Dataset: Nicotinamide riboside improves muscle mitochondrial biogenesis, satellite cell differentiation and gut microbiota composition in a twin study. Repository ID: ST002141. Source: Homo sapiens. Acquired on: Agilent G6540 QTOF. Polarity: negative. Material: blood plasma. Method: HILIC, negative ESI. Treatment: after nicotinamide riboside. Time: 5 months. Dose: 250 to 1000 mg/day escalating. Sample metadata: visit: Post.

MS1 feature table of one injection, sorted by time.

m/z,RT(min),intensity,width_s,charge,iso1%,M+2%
496.997,1.55,8.8e2,37,-,-,-
494.990,1.55,8.7e2,4,-,-,-
259.000,1.56,1.0e3,9,-,-,-
658.996,1.56,8.9e2,22,-,-,-
294.982,1.57,1.2e3,4,-,-,-
462.996,1.57,1.0e3,4,-,-,-
434.996,1.57,9.8e2,5,-,-,-
659.007,1.58,8.6e2,11,-,-,-
566.995,1.59,1.1e3,13,-,-,-
458.998,1.59,9.9e2,7,-,-,-
274.991,1.59,9.6e2,4,-,-,-
556.996,1.59,8.6e2,37,-,-,-
280.986,1.59,8.2e2,17,-,-,-
561.003,1.59,8.2e2,8,-,-,-
674.998,1.59,8.1e2,10,-,-,-
368.988,1.60,1.1e3,17,-,-,-
524.277,1.60,9.3e2,3,-,-,-
372.998,1.60,8.7e2,6,-,-,-
737.007,1.60,8.5e2,4,-,-,-
328.993,1.60,8.4e2,6,-,-,-
348.996,1.61,1.2e3,11,-,-,-
535.003,1.61,9.5e2,16,-,-,-
433.000,1.61,8.6e2,15,-,-,-
463.000,1.61,8.4e2,12,-,-,-
702.997,1.62,1.1e3,17,-,-,-
596.996,1.62,9.6e2,13,-,-,-
763.001,1.62,9.4e2,5,-,-,-
288.997,1.62,8.8e2,5,-,-,-
366.996,1.62,8.7e2,13,-,-,-
316.993,1.62,8.3e2,4,-,-,-
662.998,1.62,8.0e2,3,-,-,-
505.000,1.63,1.1e3,10,-,-,-
637.002,1.63,9.6e2,49,-,-,-
665.004,1.63,9.5e2,7,-,-,-
538.994,1.63,9.5e2,29,-,-,-
811.003,1.63,8.0e2,32,-,-,-
394.990,1.63,7.9e2,11,-,-,-
562.997,1.64,1.1e3,29,-,-,-
661.000,1.64,9.8e2,14,-,-,-
826.996,1.64,8.7e2,6,-,-,-
399.004,1.64,8.5e2,14,-,-,-
474.994,1.65,1.1e3,46,-,-,-
274.995,1.65,1.0e3,10,-,-,-
588.997,1.65,8.6e2,22,-,-,-
352.988,1.65,8.5e2,8,-,-,-
423.003,1.66,9.8e2,4,-,-,-
748.997,1.66,8.1e2,4,-,-,-
735.002,1.66,8.0e2,23,-,-,-
396.993,1.67,1.1e3,12,-,-,-
609.001,1.67,9.7e2,39,-,-,-
334.994,1.67,9.2e2,7,-,-,-
426.989,1.68,1.1e3,7,-,-,-
560.997,1.68,1.1e3,14,-,-,-
604.996,1.68,1.1e3,13,-,-,-
476.994,1.68,9.4e2,10,-,-,-
773.000,1.68,8.0e2,12,-,-,-
901.014,1.68,7.9e2,6,-,-,-
450.994,1.69,1.0e3,24,-,-,-
632.998,1.69,1.0e3,5,-,-,-
502.994,1.69,9.5e2,14,-,-,-
645.003,1.69,9.5e2,17,-,-,-
745.008,1.69,9.1e2,14,-,-,-
574.998,1.69,8.4e2,19,-,-,-
544.997,1.70,1.2e3,40,-,-,-
638.995,1.70,1.2e3,20,-,-,-
316.991,1.70,1.1e3,8,-,-,-
284.997,1.70,9.7e2,5,-,-,-
488.998,1.70,9.5e2,19,-,-,-
548.998,1.70,9.4e2,25,-,-,-
338.996,1.70,9.2e2,6,-,-,-
547.001,1.72,1.1e3,28,-,-,-
845.007,1.72,8.5e2,24,-,-,-
259.000,1.72,8.4e2,7,-,-,-
709.003,1.72,8.3e2,11,-,-,-
254.988,1.72,8.3e2,5,-,-,-
318.984,1.73,1.1e3,9,-,-,-
410.993,1.73,1.1e3,6,-,-,-
520.995,1.73,1.1e3,23,-,-,-
465.001,1.73,9.0e2,15,-,-,-
569.006,1.73,8.7e2,11,-,-,-
476.278,1.73,8.1e2,3,-,-,-
720.998,1.73,7.9e2,26,-,-,-
318.989,1.74,1.1e3,4,-,-,-
587.005,1.74,8.5e2,5,-,-,-
480.996,1.74,8.4e2,11,-,-,-
453.004,1.74,8.0e2,9,-,-,-
825.011,1.74,8.0e2,39,-,-,-
893.008,1.74,7.9e2,40,-,-,-
494.995,1.75,8.5e2,10,-,-,-
620.993,1.75,8.1e2,6,-,-,-
647.001,1.76,1.1e3,29,-,-,-
360.993,1.76,8.8e2,24,-,-,-
791.004,1.76,8.4e2,57,-,-,-
726.991,1.76,8.3e2,4,-,-,-
288.997,1.76,8.0e2,3,-,-,-
516.996,1.77,9.7e2,18,-,-,-
760.999,1.77,8.2e2,13,-,-,-
694.995,1.77,8.1e2,4,-,-,-
568.999,1.78,1.0e3,33,-,-,-
590.998,1.78,1.0e3,12,-,-,-
